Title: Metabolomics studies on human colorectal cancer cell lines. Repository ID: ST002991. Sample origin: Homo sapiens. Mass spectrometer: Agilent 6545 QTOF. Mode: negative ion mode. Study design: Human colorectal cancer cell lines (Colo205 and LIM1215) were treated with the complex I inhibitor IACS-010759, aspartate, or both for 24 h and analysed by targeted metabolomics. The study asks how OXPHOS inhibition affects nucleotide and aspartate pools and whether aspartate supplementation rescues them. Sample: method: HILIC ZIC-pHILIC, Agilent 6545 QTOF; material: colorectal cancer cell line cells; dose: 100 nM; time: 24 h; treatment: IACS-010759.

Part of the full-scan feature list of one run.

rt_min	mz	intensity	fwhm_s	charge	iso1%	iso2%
4.45	312.177	2.5e3	4	-	-	-
4.47	243.123	4.9e3	14	-	-	-
4.47	247.458	2.9e3	5	-	-	-
4.47	155.087	2.2e3	18	-	-	-
4.48	129.070	7.0e3	7	-	-	-
4.48	189.129	3.5e3	10	-	-	-
4.48	594.989	3.5e3	15	-	-	-
4.48	175.097	3.4e3	14	-	-	-
4.48	197.082	3.0e3	24	-	-	-
4.48	66.020	2.9e3	49	-	-	-
4.49	189.113	6.1e3	8	-	-	-
4.49	526.349	3.9e3	5	-	-	-
4.49	87.009	3.3e3	55	-	-	-
4.49	99.045	3.0e3	43	-	-	-
4.49	205.108	2.9e3	14	-	-	-
4.49	185.081	2.7e3	24	-	-	-
4.49	315.142	2.5e3	22	-	-	-
4.49	644.985	2.5e3	7	-	-	-
4.49	217.108	2.4e3	43	-	-	-
4.49	245.159	2.4e3	4	-	-	-
4.49	255.124	2.1e3	14	-	-	-
4.49	367.175	2.1e3	6	-	-	-
4.51	289.152	9.0e3	4	-	-	-
4.51	273.133	4.9e3	11	-	-	-
4.51	197.154	4.6e3	5	-	-	-
4.51	313.165	4.5e3	11	-	-	-
4.51	287.149	4.4e3	20	-	-	-
4.51	201.077	3.9e3	5	-	-	-
4.51	157.087	3.5e3	7	-	-	-
4.51	213.076	3.4e3	10	-	-	-
4.51	215.092	3.4e3	26	-	-	-
4.51	345.154	3.3e3	7	-	-	-
4.51	227.092	3.2e3	26	-	-	-
4.51	243.087	3.1e3	10	-	-	-
4.51	183.102	3.1e3	10	-	-	-
4.51	329.158	2.6e3	20	-	-	-
4.51	299.148	2.6e3	10	-	-	-
4.51	353.196	2.6e3	15	-	-	-
4.51	285.132	2.6e3	31	-	-	-
4.51	317.186	2.5e3	5	-	-	-
